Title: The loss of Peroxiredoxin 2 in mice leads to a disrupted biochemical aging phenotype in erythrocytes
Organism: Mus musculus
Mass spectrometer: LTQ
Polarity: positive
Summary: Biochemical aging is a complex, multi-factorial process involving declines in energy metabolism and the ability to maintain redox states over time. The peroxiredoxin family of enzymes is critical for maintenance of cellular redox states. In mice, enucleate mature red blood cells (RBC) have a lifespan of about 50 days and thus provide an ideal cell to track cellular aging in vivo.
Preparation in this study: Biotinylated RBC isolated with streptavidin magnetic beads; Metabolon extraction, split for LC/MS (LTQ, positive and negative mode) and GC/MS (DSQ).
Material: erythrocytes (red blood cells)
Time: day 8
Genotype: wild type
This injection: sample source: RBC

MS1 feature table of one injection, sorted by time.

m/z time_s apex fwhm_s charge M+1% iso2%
259.2 204 3.6e4 2 - - -
329.3 204 2.9e4 2 - - -
271.1 204 2.8e4 2 - - -
261.1 204 2.6e4 2 - - -
231.1 204 2.3e4 32 - - -
359.3 204 2.1e4 2 - - -
269.1 204 1.9e4 2 - - -
331.1 204 1.7e4 3 - - -
257.1 204 1.6e4 13 - - -
315.1 204 1.5e4 3 - - -
431.3 204 1.4e4 3 - - -
289.1 204 1.4e4 4 - - -
305.2 204 1.3e4 2 - - -
285.1 204 1.2e4 8 - - -
387.3 204 1.2e4 1 - - -
308.2 204 1.2e4 6 - - -
287.1 204 1.1e4 6 - - -
412.4 204 1.1e4 6 - - -
253.1 204 1.1e4 9 - - -
389.4 204 1.1e4 4 - - -
211.0 204 3.9e4 3 - - -
209.1 204 3.3e4 34 - - -
301.0 204 2.6e4 2 - - -
282.0 204 1.0e4 4 - - -
399.3 205 9.6e3 3 - - -
341.1 205 1.5e4 3 - - -
238.1 205 1.3e4 10 - - -
388.2 205 9.8e3 8 - - -
192.1 205 4.5e4 3 - - -
193.2 205 2.3e4 27 - - -
284.1 205 1.4e4 3 - - -
608.3 206 3.9e4 2 1 34 -
146.1 206 3.3e4 3 - - -
177.0 206 3.0e4 36 - - -
207.0 206 2.9e4 35 - - -
401.4 206 1.5e4 6 - - -
149.0 206 5.1e4 48 - - -
378.0 206 4.3e4 1 1 40 -
383.3 206 1.9e4 2 - - -
622.3 206 1.7e4 2 - - -
157.1 207 3.5e4 22 - - -
410.2 207 1.9e4 7 - - -
390.4 207 1.1e4 7 - - -
413.3 207 1.0e4 3 - - -
583.7 207 8.9e3 4 - - -
408.2 207 1.0e4 5 - - -
140.2 208 2.2e4 3 - - -
126.2 208 1.3e4 19 - - -
175.0 208 4.1e4 35 - - -
159.1 208 3.5e4 10 - - -
394.4 208 5.3e4 5 - - -
176.0 208 3.9e4 7 - - -
208.0 208 3.7e4 6 - - -
128.2 209 2.0e4 5 - - -
413.0 209 9.0e3 3 - - -
385.3 209 9.7e3 6 - - -
407.4 210 9.2e3 8 - - -
464.1 210 2.7e4 3 - - -
470.0 210 1.2e4 2 - - -
453.4 210 9.2e3 3 - - -
652.3 211 2.5e4 2 1 30 -
335.1 211 2.3e4 3 - - -
160.2 211 2.2e4 46 - - -
141.2 211 2.0e4 8 - - -
178.1 211 3.4e4 35 - - -
342.0 211 1.3e4 3 - - -
370.2 211 1.2e4 4 - - -
296.2 212 1.7e4 2 - - -
243.0 212 1.3e4 8 - - -
328.3 212 1.2e4 3 - - -
291.1 212 1.1e4 3 - - -
338.1 212 1.0e4 3 - - -
306.0 212 9.8e3 3 - - -
240.9 213 5.2e4 3 - - -
448.0 213 4.6e4 3 - - -
597.8 213 4.5e4 3 1 57 -
427.2 213 3.8e4 4 - - -
612.1 213 3.1e4 2 - - -
448.8 213 2.9e4 3 - - -
603.9 213 2.7e4 3 - - -
612.8 213 2.4e4 3 - - -
449.5 213 2.3e4 3 - - -
342.9 213 1.6e4 2 - - -
466.3 213 1.6e4 2 - - -
389.4 213 1.5e4 3 - - -
761.8 213 1.1e4 2 - - -
404.5 213 1.1e4 4 - - -
356.2 213 9.9e3 2 - - -
423.1 213 7.6e4 3 - - -
580.1 213 7.2e4 3 1 47 23
359.2 213 5.7e4 2 - - -
424.2 213 5.0e4 3 - - -
219.1 213 3.8e4 6 - - -
415.2 213 3.5e4 3 - - -
611.1 213 3.4e4 3 - - -
450.4 213 3.0e4 2 - - -
603.0 213 2.4e4 3 - - -
303.0 213 2.0e4 3 - - -
452.1 213 1.5e4 3 - - -
390.5 213 1.4e4 5 - - -
392.1 213 1.2e4 6 - - -
339.1 213 1.1e4 2 - - -
596.8 214 7.0e4 3 - - -
381.9 214 6.0e4 2 - - -
416.1 214 5.1e4 2 - - -
316.0 214 4.1e4 2 - - -
426.2 214 3.7e4 4 - - -
314.0 214 3.0e4 3 - - -
430.6 214 2.7e4 4 - - -
254.0 214 2.1e4 3 - - -
331.0 214 1.9e4 3 - - -
604.8 214 1.8e4 2 - - -
563.1 214 1.8e4 2 - - -
619.9 214 1.5e4 3 - - -
516.9 214 1.2e4 3 - - -
759.4 214 1.2e4 2 - - -
429.1 214 1.2e4 3 - - -
458.8 214 1.1e4 2 - - -
398.1 214 1.1e4 4 - - -
320.1 214 1.0e4 5 - - -
261.1 214 9.8e3 4 - - -
473.9 214 9.4e3 4 - - -
594.1 214 6.6e4 2 - - -
394.5 214 6.5e4 4 - - -
444.9 214 5.2e4 4 - - -
425.2 214 5.0e4 3 - - -
375.4 214 4.6e4 3 - - -
592.9 214 3.3e4 3 - - -
418.3 214 2.7e4 4 - - -
605.9 214 2.6e4 2 1 53 -
139.1 214 2.3e4 69 - - -
456.6 214 1.8e4 2 - - -
602.1 214 1.7e4 4 - - -
336.2 214 1.6e4 3 - - -
412.5 214 1.5e4 6 - - -
591.9 214 1.4e4 2 - - -
277.0 214 1.2e4 3 - - -
464.0 214 6.7e4 3 1 38 26
444.0 214 3.8e4 2 - - -
577.9 214 3.6e4 2 - - -
310.9 214 3.1e4 3 - - -
289.1 214 2.4e4 6 - - -
422.2 214 2.4e4 3 - - -
294.1 214 1.7e4 4 - - -
430.1 214 1.4e4 4 - - -
451.0 214 1.2e4 3 - - -
563.9 214 1.1e4 3 - - -
374.2 214 1.1e4 3 - - -
431.1 214 9.8e3 3 - - -
218.0 215 4.5e4 4 - - -
313.0 215 3.6e4 6 - - -
411.1 215 3.4e4 18 - - -
311.9 215 3.3e4 2 - - -
297.9 215 3.0e4 3 - - -
265.1 215 1.6e4 8 - - -
420.1 215 1.3e4 3 - - -
460.0 215 1.3e4 4 - - -
238.1 215 1.2e4 4 - - -
309.1 215 1.0e4 12 - - -
357.2 215 4.2e4 2 - - -
295.3 215 1.7e4 7 - - -
281.1 215 1.4e4 8 - - -
340.4 215 1.1e4 4 - - -
317.5 215 1.1e4 4 - - -
364.3 216 2.8e4 2 - - -
349.0 216 1.3e4 1 - - -
364.8 216 9.6e3 6 - - -
310.2 216 1.9e4 4 - - -
406.5 216 9.7e3 1 - - -
257.1 217 2.0e4 2 - - -
278.4 217 1.9e4 3 - - -
344.2 217 1.7e4 2 - - -
164.1 218 6.0e4 75 - - -
343.2 218 4.2e4 2 - - -
318.0 218 1.5e4 2 - - -
810.8 218 1.2e4 3 1 61 -
338.0 218 9.4e3 4 - - -
190.0 218 7.9e4 3 - - -
274.1 218 1.5e4 5 - - -
308.1 218 1.1e4 7 - - -
377.2 218 1.1e4 2 - - -
378.1 219 4.0e4 2 - - -
362.3 219 1.2e4 2 - - -
463.9 219 5.1e4 2 1 35 21
379.2 219 4.3e4 2 - - -
383.3 219 1.4e4 5 - - -
316.9 219 1.0e4 9 - - -
370.9 219 1.0e4 5 - - -
382.1 219 9.4e3 2 - - -
386.3 220 1.7e4 2 - - -
410.3 220 2.0e4 5 - - -
233.2 221 2.4e4 15 - - -
178.1 221 3.2e4 39 - - -
121.2 221 2.4e4 23 - - -
125.2 221 1.5e4 34 - - -
336.9 221 1.4e4 3 - - -
100.2 221 3.2e4 40 - - -
108.2 221 1.0e4 2 - - -
340.9 221 9.1e3 5 - - -
359.3 222 1.4e4 4 - - -
159.1 223 2.5e4 13 - - -
393.1 223 1.2e4 4 - - -
401.4 223 5.1e4 2 1 22 23
176.1 223 3.3e4 73 - - -
319.0 223 2.7e4 2 - - -
378.1 223 9.6e3 2 - - -
408.4 223 2.4e4 3 - - -
278.3 223 2.1e4 17 - - -
454.0 224 1.2e4 8 - - -
162.1 224 2.4e4 21 - - -
345.2 224 1.1e4 4 - - -
394.4 225 4.5e4 7 - - -
156.2 225 1.1e4 7 - - -
104.2 225 7.2e4 2 - - -
229.1 225 5.5e4 2 - - -
103.2 225 4.7e4 96 - - -
184.1 225 4.6e4 111 - - -
273.1 225 3.4e4 2 - - -
143.1 225 3.3e4 6 - - -
410.9 225 3.2e4 5 - - -
257.1 225 2.2e4 3 - - -
259.1 225 2.2e4 6 - - -
126.2 225 1.9e4 3 - - -
140.2 225 1.7e4 3 - - -
360.1 225 1.3e4 2 - - -
431.5 225 1.2e4 3 1 41 -
306.3 225 1.1e4 7 - - -
275.1 225 1.0e4 6 - - -
387.1 225 9.0e3 4 - - -
240.0 226 4.3e4 3 - - -
262.0 226 1.5e4 4 - - -
276.2 226 1.1e4 7 - - -
410.0 226 1.4e4 6 - - -
340.3 226 1.0e4 3 - - -
406.5 226 9.6e3 5 - - -
321.1 227 5.2e4 2 1 36 -
423.3 227 4.1e4 2 - - -
409.1 227 2.1e4 4 - - -
296.0 227 1.8e4 7 - - -
425.6 227 1.8e4 2 - - -
414.5 227 1.8e4 2 - - -
326.3 227 1.6e4 3 - - -
284.1 227 1.6e4 9 - - -
415.5 227 1.6e4 2 - - -
190.0 227 7.2e4 2 - - -
299.0 227 6.9e4 2 - - -
300.0 227 3.7e4 2 - - -
430.9 227 3.2e4 3 - - -
315.2 227 3.0e4 5 - - -
329.9 227 3.0e4 5 - - -
298.2 227 2.8e4 3 - - -
430.0 227 2.8e4 2 - - -
410.3 227 2.7e4 7 - - -
297.1 227 2.5e4 6 - - -
289.9 227 2.1e4 3 - - -
281.1 227 1.9e4 5 - - -
291.0 227 1.7e4 2 - - -
293.9 227 1.7e4 3 - - -
291.9 227 1.7e4 3 - - -
266.0 227 1.6e4 3 - - -
407.2 227 1.4e4 3 - - -
364.0 227 1.2e4 3 - - -
363.2 227 1.0e4 4 - - -
418.4 228 3.2e4 2 - - -
337.0 228 1.2e4 3 - - -
311.1 228 1.2e4 8 - - -
367.2 228 1.1e4 2 - - -
403.3 228 1.1e4 3 - - -
101.2 228 6.0e4 2 - - -
163.1 229 5.6e4 10 - - -
411.2 229 4.7e4 7 - - -
382.2 229 3.5e4 2 - - -
345.1 229 2.0e4 2 - - -
346.2 229 1.5e4 2 - - -
307.3 229 1.1e4 3 - - -
368.3 229 9.3e3 7 - - -
376.1 229 6.7e4 2 - - -
361.2 229 4.6e4 2 - - -
383.2 229 3.9e4 2 1 36 -
360.2 229 3.9e4 2 - - -
254.1 229 2.2e4 3 - - -
362.2 229 2.2e4 3 - - -
375.2 229 1.8e4 3 - - -
359.2 229 1.5e4 4 - - -
336.2 229 1.4e4 4 - - -
381.1 229 1.4e4 2 - - -
319.0 229 1.8e4 2 - - -
293.1 229 1.1e4 25 - - -
148.3 230 3.7e4 37 - - -
405.4 230 1.1e4 5 - - -
113.2 230 9.9e3 19 - - -
394.3 230 4.6e4 2 - - -
445.3 230 3.9e4 2 1 34 -
397.1 230 2.9e4 4 - - -
312.1 230 1.5e4 11 - - -
398.1 230 1.3e4 2 - - -
436.9 230 1.2e4 2 - - -
490.3 230 1.2e4 4 - - -
446.0 230 1.1e4 10 - - -
393.0 230 1.1e4 3 - - -
489.2 230 9.2e3 2 - - -
447.7 230 9.2e3 2 - - -
422.2 230 8.9e3 2 - - -
191.1 231 3.1e4 37 - - -
411.9 231 2.3e4 6 - - -
452.3 231 2.3e4 2 - - -
392.0 231 1.8e4 2 - - -
406.2 231 1.0e4 2 - - -
374.5 231 9.3e3 4 - - -
399.3 231 9.0e3 14 - - -
408.4 231 1.5e4 4 - - -
458.2 231 1.2e4 3 - - -
310.1 232 1.0e4 24 - - -
467.4 233 2.0e4 2 - - -
261.1 233 1.1e4 7 - - -
228.1 233 2.9e4 6 - - -
719.0 233 1.9e4 2 1 35 -
467.1 233 1.8e4 4 - - -
474.3 233 1.5e4 3 - - -
475.0 233 1.3e4 2 - - -
409.6 234 9.6e3 6 - - -
267.1 235 1.4e4 27 - - -
436.3 235 9.4e3 3 - - -
810.9 235 1.5e4 6 1 40 -
333.1 235 1.3e4 5 - - -
427.1 235 1.1e4 5 - - -
211.1 236 3.8e4 4 - - -
189.1 236 3.5e4 3 - - -
489.2 236 4.0e4 2 1 12 10
242.1 236 2.8e4 3 - - -
496.4 236 1.5e4 3 1 32 -
305.1 236 1.4e4 3 - - -
407.7 236 1.1e4 6 - - -
306.1 236 1.2e4 12 - - -
489.8 236 9.1e3 4 - - -
321.0 237 6.8e4 2 1 34 -
394.4 237 5.6e4 8 - - -
304.1 237 3.1e4 3 - - -
326.2 237 2.6e4 2 - - -
405.2 237 1.1e4 4 - - -
604.9 237 1.0e4 2 - - -
303.1 237 5.2e4 2 - - -
325.2 237 4.8e4 2 - - -
412.2 237 2.0e4 5 - - -
625.0 237 1.8e4 2 - - -
317.3 237 1.7e4 2 - - -
603.1 237 1.6e4 2 - - -
625.9 237 1.6e4 3 - - -
402.2 237 1.6e4 2 - - -
386.2 237 1.5e4 3 - - -
626.9 237 1.4e4 3 1 62 29
387.2 237 1.2e4 2 - - -
434.3 237 1.1e4 5 - - -
404.2 237 1.0e4 3 - - -
624.0 237 8.9e3 2 - - -
318.2 238 7.1e4 2 - - -
300.2 238 3.3e4 2 - - -
323.2 238 2.2e4 3 - - -
278.1 238 1.5e4 2 - - -
528.2 238 9.6e3 3 - - -
190.1 238 7.0e4 4 - - -
227.1 238 5.2e4 3 - - -
221.9 238 5.1e4 3 - - -
512.0 238 2.4e4 3 1 11 -
511.3 238 2.0e4 2 - - -
252.1 238 1.3e4 15 - - -
471.0 239 4.7e4 3 1 26 13
518.3 239 1.5e4 3 - - -
245.1 239 2.6e4 5 - - -
221.2 239 2.2e4 6 - - -
335.1 239 1.3e4 11 - - -
408.7 240 1.1e4 2 - - -
230.1 240 2.8e4 7 - - -
332.4 240 1.7e4 4 - - -
344.1 240 9.6e3 14 - - -
520.2 241 1.6e4 3 1 43 -
333.1 241 1.3e4 4 - - -
334.1 241 1.3e4 4 - - -
533.4 241 2.9e4 2 - - -
122.2 241 1.2e4 29 - - -
393.5 241 1.0e4 3 - - -
345.2 241 9.0e3 6 - - -
540.4 242 1.8e4 2 - - -
248.0 242 1.7e4 11 - - -
476.6 242 1.3e4 4 1 31 -
294.0 242 1.1e4 6 - - -
321.2 242 1.0e4 9 - - -
534.0 242 9.3e3 3 1 28 -
475.6 242 2.5e4 2 - - -
275.1 242 1.5e4 2 - - -
810.4 242 1.0e4 4 - - -
388.2 242 9.6e3 13 - - -
455.0 243 9.0e3 2 - - -
237.1 243 1.6e4 25 - - -
413.0 243 1.4e4 3 - - -
389.2 243 1.1e4 2 - - -
315.0 244 1.1e4 5 - - -
114.1 244 6.4e4 92 - - -
411.5 244 3.5e4 3 - - -
408.6 244 1.5e4 5 - - -
